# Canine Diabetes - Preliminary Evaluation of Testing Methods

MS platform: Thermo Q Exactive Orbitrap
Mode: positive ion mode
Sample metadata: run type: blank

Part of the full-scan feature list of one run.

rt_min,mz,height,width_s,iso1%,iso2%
5.00,138.9912,1.2e5,186,-,-
5.05,129.0540,1.8e5,32,-,-
5.07,142.9621,9.3e4,10,-,-
5.13,134.9576,8.1e4,234,-,-
5.16,126.9980,4.0e5,253,-,-
5.16,257.2468,3.1e5,258,-,-
5.21,133.0495,9.8e4,260,-,-
5.21,232.9275,7.2e4,267,-,-
5.25,166.9861,3.5e5,188,-,-
5.25,105.0032,2.5e5,247,-,-
5.28,164.9704,9.3e4,225,-,-
5.32,83.0216,4.3e5,262,-,-
5.34,121.0718,1.5e5,225,-,-
5.40,163.0027,7.9e4,165,-,-
5.42,142.9621,9.8e4,18,-,-
5.50,79.5195,1.4e5,61,-,-
5.53,129.0540,1.8e5,7,-,-
5.57,187.9864,1.1e5,310,-,-
5.66,142.9618,8.2e4,23,-,-
5.67,104.5232,1.2e5,31,-,-
5.68,93.0546,1.4e5,324,-,-
5.71,177.9573,7.9e4,96,-,-
5.72,129.0522,2.4e5,244,-,-
5.74,167.9768,1.7e5,340,-,-
5.75,195.9678,1.1e5,73,-,-
5.76,107.0330,6.6e4,267,-,-
5.79,150.0139,5.5e5,91,-,-
5.83,122.0191,5.0e5,336,-,-
5.83,119.0009,1.5e5,78,-,-
5.83,211.0020,8.7e4,42,-,-
5.89,176.0130,1.2e5,64,-,-
5.91,134.0446,1.1e5,44,-,-
5.93,224.1274,7.7e4,17,-,-
5.93,199.9960,1.0e5,92,-,-
5.94,90.0551,3.9e5,56,-,-
5.95,158.0025,5.2e5,99,-,-
5.99,202.1797,1.6e5,2,13,-
6.05,151.0349,2.8e5,324,-,-
6.05,101.5276,1.5e5,130,-,-
6.07,82.0222,1.3e5,10,-,-
6.09,152.1279,8.3e4,4,-,-
6.09,122.0963,1.0e5,9,-,-
6.13,90.5028,7.2e4,16,-,-
6.14,132.0033,2.3e5,171,-,-
6.15,131.0813,2.1e5,55,-,-
6.16,172.9561,1.7e5,186,-,-
6.17,83.5358,9.3e4,79,-,-
6.21,156.1017,2.3e5,3,-,-
6.21,195.1100,2.2e5,3,-,-
6.21,173.1280,1.7e5,3,-,-
6.24,166.0860,9.6e4,3,-,-
6.27,118.1225,1.5e5,5,-,-
6.27,83.0372,7.5e4,35,-,-
6.27,90.5496,7.3e4,6,-,-
6.28,164.9943,8.9e4,91,-,-
6.30,100.0327,4.0e5,177,-,-
6.31,82.5371,5.4e5,180,-,-
6.32,82.0221,1.6e5,14,-,-
6.33,108.0807,1.3e5,18,-,-
6.38,90.5483,8.3e4,19,-,-
6.40,89.5067,4.2e5,21,-,-
6.41,90.5068,8.9e4,14,-,-
6.42,99.0138,2.0e5,31,-,-
6.43,123.0802,3.9e5,11,-,-
6.46,128.0541,6.9e4,4,-,-
6.47,116.5464,9.3e4,6,-,-
6.47,90.5488,7.9e4,6,-,-
6.49,185.6263,1.4e5,7,-,-
6.50,150.0911,1.1e5,3,-,-
6.50,161.0025,8.1e4,104,-,-
6.51,140.1067,2.1e5,10,-,-
6.51,89.5066,4.8e5,6,-,-
6.51,152.1278,1.1e5,7,-,-
6.51,117.0908,1.1e5,8,-,-
6.52,90.5067,7.6e4,3,-,-
6.54,111.5218,8.6e4,22,-,-
6.57,90.5067,9.0e4,4,-,-
6.57,85.0759,7.6e4,48,-,-
6.59,131.5332,8.8e4,1,-,-
6.59,124.0393,8.1e4,177,-,-
6.59,102.0626,7.6e4,5,-,-
6.61,166.1224,1.0e5,14,-,-
6.61,90.5067,9.6e4,3,-,-
6.61,156.9657,8.8e4,167,-,-
6.62,190.9926,1.8e5,116,-,-
6.63,99.0138,2.2e5,6,-,-
6.63,143.0393,4.5e5,134,-,-
6.63,240.1798,2.1e5,2,-,-
6.63,212.1487,1.1e5,2,-,-
6.65,102.0595,7.5e4,7,-,-
6.65,186.9558,2.9e5,160,-,-
6.66,156.0418,1.3e5,462,-,-
6.68,89.5066,5.6e5,12,-,-
6.69,199.0290,1.0e5,101,-,-
6.69,90.5491,7.9e4,4,-,-
6.70,90.5031,8.0e4,20,-,-
6.71,195.0873,4.0e5,742,-,-
6.71,234.1230,1.4e5,6,-,-
6.74,90.5067,1.0e5,8,-,-
6.76,247.1658,1.7e5,10,-,-
6.78,90.5056,9.6e4,4,-,-
6.81,89.0598,1.0e5,2,-,-
6.81,99.0138,2.2e5,14,-,-
6.81,180.1590,2.1e5,2,-,-
6.81,152.1278,1.9e5,2,-,-
6.81,117.0908,1.1e5,3,-,-
6.84,165.1120,3.8e5,2,8,-
6.84,182.1383,1.3e5,2,-,-
6.84,187.0936,2.9e5,2,-,-
6.84,210.1694,1.2e5,2,-,-
6.84,90.5067,1.1e5,5,-,-
6.87,122.0963,4.4e5,6,10,-
6.87,102.0623,1.1e5,2,-,-
6.87,90.5498,7.9e4,6,-,-
6.88,82.0221,2.8e5,35,-,-
6.88,210.1118,1.9e5,10,13,-
6.90,171.0341,6.9e4,98,-,-
6.92,91.5237,1.5e5,191,-,-
6.94,130.0650,2.4e5,3,-,-
6.97,179.1256,7.0e4,8,-,-
6.99,178.1222,4.9e5,10,-,-
7.01,90.5482,8.6e4,17,-,-
7.03,129.0522,1.5e5,39,-,-
7.04,134.0360,2.3e5,2,-,-
7.04,147.0651,7.0e4,2,-,-
7.04,102.0052,1.3e5,8,-,-
7.05,208.1326,1.9e5,5,13,-
7.07,239.1482,3.1e5,3,11,-
7.07,261.1301,2.8e5,3,11,-
7.07,256.1746,2.2e5,3,11,-
7.07,136.0728,1.1e5,2,-,-
7.07,284.2060,1.0e5,3,-,-
7.09,102.0631,1.0e5,4,-,-
7.09,126.0387,7.9e4,18,-,-
7.10,211.0941,7.5e4,25,-,-
7.11,201.1097,8.0e4,4,-,-
7.12,82.0191,7.1e4,20,-,-
7.13,83.5168,1.3e5,32,-,-
7.13,90.5498,7.7e4,8,-,-
7.14,129.1019,1.2e5,2,-,-
7.15,77.9985,1.4e5,88,-,-
7.21,218.9836,1.3e5,198,-,-
7.21,102.0081,1.2e5,2,-,-
7.21,99.0138,2.2e5,9,-,-
7.23,203.0908,7.9e4,2,-,-
7.23,111.0432,1.1e5,7,-,-
7.24,181.0835,1.1e5,19,-,-
7.26,177.1129,6.8e4,5,-,-
7.27,90.5068,1.4e5,24,-,-
7.27,159.0648,1.0e5,3,-,-
7.27,129.0544,8.4e4,11,-,-
7.28,90.5498,7.0e4,2,-,-
7.29,90.5067,1.1e5,2,-,-
7.30,144.0805,7.1e4,5,-,-
7.31,102.0065,1.5e5,20,-,-
7.31,105.0209,7.1e4,17,-,-
7.32,90.5053,1.2e5,3,-,-
7.32,73.5316,1.0e5,41,-,-
7.33,300.2008,5.4e5,2,15,-
7.33,305.1561,2.6e5,2,13,-
7.33,283.1744,2.0e5,2,16,-
7.33,83.5168,1.5e5,12,-,-
7.33,79.0178,4.9e5,12,-,-
7.34,90.5068,1.3e5,2,-,-
7.34,192.1378,5.5e5,4,14,-
7.35,102.0062,1.5e5,2,-,-
7.36,99.0138,2.4e5,10,-,-
7.37,102.0609,1.6e5,21,-,-
7.37,90.5484,8.9e4,25,-,-
7.37,225.1092,1.7e5,21,-,-
7.37,90.5067,1.3e5,2,-,-
7.38,174.1123,7.5e4,3,-,-
7.38,302.1951,8.6e4,2,-,-
7.39,179.1274,8.2e4,2,-,-
7.41,91.0242,2.6e5,244,-,-
7.43,83.5168,1.5e5,8,-,-
7.43,126.0563,8.0e4,2,-,-
7.44,144.0805,1.4e5,2,-,-
7.44,314.1799,1.1e5,2,-,-
7.45,90.5068,1.4e5,4,-,-
7.45,227.9821,1.1e5,178,-,-
7.46,180.1006,7.2e4,4,-,-
7.47,136.1119,4.7e5,2,9,-
7.47,100.0289,2.7e5,212,-,-
7.47,90.5485,8.4e4,5,-,-
7.48,90.5066,1.4e5,4,-,-
7.50,83.5168,1.5e5,2,-,-
7.52,194.1746,2.5e5,10,-,-
7.52,172.1020,2.0e5,10,-,-
7.52,123.5541,7.1e4,8,-,-
7.53,327.2004,1.2e5,2,-,-
7.53,349.1822,1.6e5,2,22,-
7.54,83.5168,1.5e5,4,-,-
7.54,135.0619,1.5e5,9,-,-
7.55,90.5066,1.4e5,2,-,-
7.55,117.0908,2.3e5,10,-,-
7.55,90.5496,8.3e4,2,-,-
7.56,90.5066,1.5e5,1,-,-
7.57,73.0648,2.0e5,10,-,-
7.58,131.1065,2.5e5,9,-,-
